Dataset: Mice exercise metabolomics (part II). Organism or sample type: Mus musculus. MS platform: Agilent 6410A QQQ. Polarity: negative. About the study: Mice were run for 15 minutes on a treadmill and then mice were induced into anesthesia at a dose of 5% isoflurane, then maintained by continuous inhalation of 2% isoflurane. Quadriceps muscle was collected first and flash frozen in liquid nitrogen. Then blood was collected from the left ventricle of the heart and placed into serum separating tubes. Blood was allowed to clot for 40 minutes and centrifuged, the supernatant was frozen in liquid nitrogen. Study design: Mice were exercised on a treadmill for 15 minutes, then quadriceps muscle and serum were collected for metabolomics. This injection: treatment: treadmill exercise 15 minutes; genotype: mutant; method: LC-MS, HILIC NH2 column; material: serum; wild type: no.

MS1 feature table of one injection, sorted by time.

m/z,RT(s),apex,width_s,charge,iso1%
170.899,987,1.1e3,10,-,-
382.104,987,1.1e3,10,-,-
258.926,987,9.4e2,9,-,-
457.974,988,9.9e2,4,-,-
307.080,988,8.6e2,18,-,-
397.976,989,1.3e3,6,-,-
60.996,989,1.3e3,29,-,-
108.906,989,9.6e2,22,-,-
513.298,989,9.4e2,26,-,-
286.917,990,2.9e3,21,1,25
395.981,990,2.7e3,7,-,-
325.025,990,1.4e3,18,-,-
360.005,990,1.3e3,9,-,-
208.078,990,8.4e2,32,-,-
132.940,991,2.1e3,36,-,-
141.020,991,1.1e3,41,-,-
233.929,991,9.1e2,13,-,-
596.021,992,1.2e3,25,-,-
136.938,992,1.1e3,18,-,-
359.126,992,1.0e3,9,-,-
188.907,992,9.9e2,30,-,-
114.930,992,9.7e2,33,-,-
444.246,992,9.4e2,24,-,-
503.281,992,9.3e2,48,-,-
433.299,992,9.0e2,33,-,-
261.062,994,1.5e3,15,-,-
263.055,994,1.2e3,8,-,-
489.282,994,1.1e3,16,-,-
157.127,995,1.9e3,48,-,-
345.093,995,1.3e3,31,-,-
250.984,995,9.0e2,15,-,-
72.973,995,8.8e2,45,-,-
274.057,996,2.0e3,26,-,-
110.902,996,1.2e3,30,-,-
220.892,996,1.1e3,36,-,-
345.017,996,1.1e3,5,-,-
327.026,996,1.0e3,11,-,-
398.959,997,2.8e3,7,-,-
434.920,997,2.0e3,7,-,-
487.286,997,1.9e3,39,-,-
283.266,997,1.8e3,12,1,27
380.991,997,1.3e3,8,-,-
647.063,997,1.1e3,4,-,-
331.108,997,9.7e2,12,-,-
436.912,997,9.4e2,9,-,-
112.899,997,8.8e2,28,-,-
261.059,998,1.2e3,22,-,-
280.027,998,1.2e3,7,-,-
401.012,998,1.2e3,6,-,-
418.946,998,9.3e2,8,-,-
174.960,998,8.7e2,14,-,-
274.053,999,1.4e3,9,-,-
160.845,999,1.4e3,18,-,-
134.050,999,1.4e3,8,-,-
337.057,999,1.4e3,6,-,-
404.017,999,1.3e3,6,-,-
685.106,999,1.1e3,4,-,-
250.981,999,1.0e3,7,-,-
472.962,999,1.0e3,7,-,-
435.009,1000,3.9e3,7,-,-
399.032,1000,3.7e3,8,-,-
134.898,1000,1.7e3,6,-,-
211.001,1000,1.2e3,7,-,-
670.092,1000,1.2e3,6,-,-
156.992,1000,1.1e3,37,-,-
162.842,1000,1.1e3,16,-,-
419.031,1000,9.5e2,5,-,-
457.943,1000,9.1e2,8,-,-
746.095,1000,7.8e2,4,-,-
437.001,1001,1.8e3,7,-,-
339.039,1001,1.1e3,9,-,-
424.034,1001,1.0e3,7,-,-
144.056,1001,9.8e2,7,-,-
493.922,1001,8.5e2,4,-,-
383.058,1001,8.3e2,9,-,-
1194.776,1002,2.4e3,6,-,-
421.988,1002,1.9e3,6,-,-
1195.071,1002,1.5e3,5,-,-
199.808,1002,1.4e3,13,-,-
257.822,1002,9.4e2,7,-,-
192.960,1002,7.9e2,50,-,-
1191.175,1003,3.3e3,12,-,-
197.810,1003,2.7e3,14,-,-
1082.964,1003,2.4e3,9,-,-
1191.376,1003,2.0e3,11,-,-
1198.779,1003,1.2e3,6,-,-
1191.274,1004,2.6e3,7,-,-
229.015,1004,1.9e3,12,-,-
984.302,1004,8.9e2,5,-,-
165.023,1005,3.1e3,7,-,-
121.030,1005,2.9e3,9,-,-
1084.251,1005,2.6e3,6,-,-
992.566,1005,2.3e3,8,-,-
283.269,1005,2.1e3,6,-,-
173.961,1005,9.3e2,33,-,-
121.033,1006,3.4e3,6,-,-
195.814,1006,2.2e3,17,-,-
967.002,1006,1.8e3,204,-,-
176.047,1006,9.3e2,13,-,-
1187.783,1007,1.6e3,7,-,-
210.926,1007,1.1e3,9,-,-
1189.285,1008,2.8e3,6,-,-
1189.373,1008,2.2e3,13,-,-
1087.882,1008,1.8e3,8,-,-
1079.964,1008,1.3e3,12,-,-
1182.199,1008,9.6e2,6,-,-
249.036,1009,2.0e3,7,-,-
1187.489,1010,3.6e3,17,-,-
1082.877,1010,3.2e3,12,-,-
1082.805,1011,3.4e3,15,-,-
1079.811,1011,2.0e3,10,-,-
1191.477,1011,1.2e3,9,-,-
1095.255,1011,1.1e3,12,-,-
1188.087,1011,1.0e3,7,-,-
1191.072,1012,3.5e3,13,-,-
1185.584,1012,3.5e3,5,-,-
1003.685,1012,1.5e3,8,-,-
190.894,1012,1.5e3,46,-,-
230.916,1012,9.2e2,15,-,-
994.153,1013,3.3e3,13,-,-
997.232,1013,3.0e3,6,-,-
154.936,1013,2.9e3,50,-,-
133.015,1013,1.2e3,25,-,-
1084.788,1014,2.5e3,10,-,-
1197.073,1015,2.4e3,9,-,-
1199.076,1015,1.5e3,14,-,-
285.105,1015,1.0e3,13,-,-
286.837,1015,9.3e2,17,-,-
288.830,1015,9.1e2,20,-,-
306.835,1017,1.5e3,20,-,-
546.725,1017,7.8e2,6,-,-
156.933,1018,1.9e3,11,-,-
229.016,1018,1.7e3,7,-,-
1040.039,1018,9.7e2,191,-,-
136.892,1018,8.2e2,7,-,-
291.032,1019,3.3e3,24,-,-
640.701,1019,9.0e2,7,-,-
444.762,1019,8.4e2,20,-,-
272.868,1020,1.4e3,42,-,-
196.930,1020,9.9e2,15,-,-
294.883,1021,1.2e3,16,-,-
490.777,1021,7.9e2,8,-,-
305.048,1022,1.5e3,39,-,-
354.851,1022,1.1e3,6,-,-
212.905,1022,1.0e3,22,-,-
256.238,1022,1.0e3,29,-,-
348.833,1022,8.3e2,21,-,-
124.007,1022,7.8e2,6,-,-
372.842,1023,2.3e3,16,-,-
292.869,1023,1.4e3,38,-,-
312.881,1024,2.5e3,13,-,-
252.850,1025,2.1e3,38,-,-
294.879,1025,1.0e3,15,-,-
426.796,1026,9.5e2,10,-,-
356.848,1027,1.3e3,35,-,-
196.898,1027,1.1e3,8,-,-
157.125,1028,1.5e3,74,-,-
624.727,1028,1.4e3,40,-,-
336.884,1029,1.1e3,34,-,-
472.817,1029,9.3e2,42,-,-
392.856,1029,8.3e2,35,-,-
442.769,1030,1.2e3,45,-,-
586.772,1031,2.5e3,17,-,-
488.793,1031,2.4e3,41,-,-
156.936,1031,2.2e3,45,-,-
588.739,1032,2.9e3,34,-,-
722.703,1033,1.3e3,37,-,-
572.761,1033,1.2e3,33,-,-
208.073,1033,8.1e2,25,-,-
256.913,1033,8.0e2,14,-,-
586.770,1034,2.8e3,37,-,-
178.887,1034,1.2e3,14,-,-
354.844,1034,1.1e3,10,-,-
198.919,1035,3.9e3,43,-,-
196.894,1036,1.1e3,6,-,-
372.837,1037,2.9e3,36,-,-
394.846,1037,1.9e3,37,-,-
156.987,1037,1.1e3,8,-,-
138.933,1037,8.0e2,13,-,-
640.701,1038,1.6e3,38,-,-
506.769,1038,1.1e3,27,-,-
702.720,1039,1.5e3,28,-,-
118.954,1039,1.2e3,33,-,-
230.913,1039,1.1e3,35,-,-
178.885,1039,1.1e3,25,-,-
156.992,1039,1.0e3,9,-,-
738.678,1040,1.5e3,37,-,-
626.695,1040,1.0e3,11,-,-
820.679,1040,9.9e2,29,-,-
332.880,1041,3.6e3,32,-,-
252.847,1041,1.7e3,24,-,-
306.836,1041,1.0e3,34,-,-
178.941,1041,8.6e2,21,-,-
312.876,1042,2.5e3,8,-,-
350.827,1042,2.5e3,30,-,-
724.674,1042,1.4e3,32,-,-
490.771,1042,1.1e3,24,-,-
331.043,1042,7.9e2,18,-,-
414.847,1043,2.6e3,23,-,-
686.718,1043,2.0e3,29,-,-
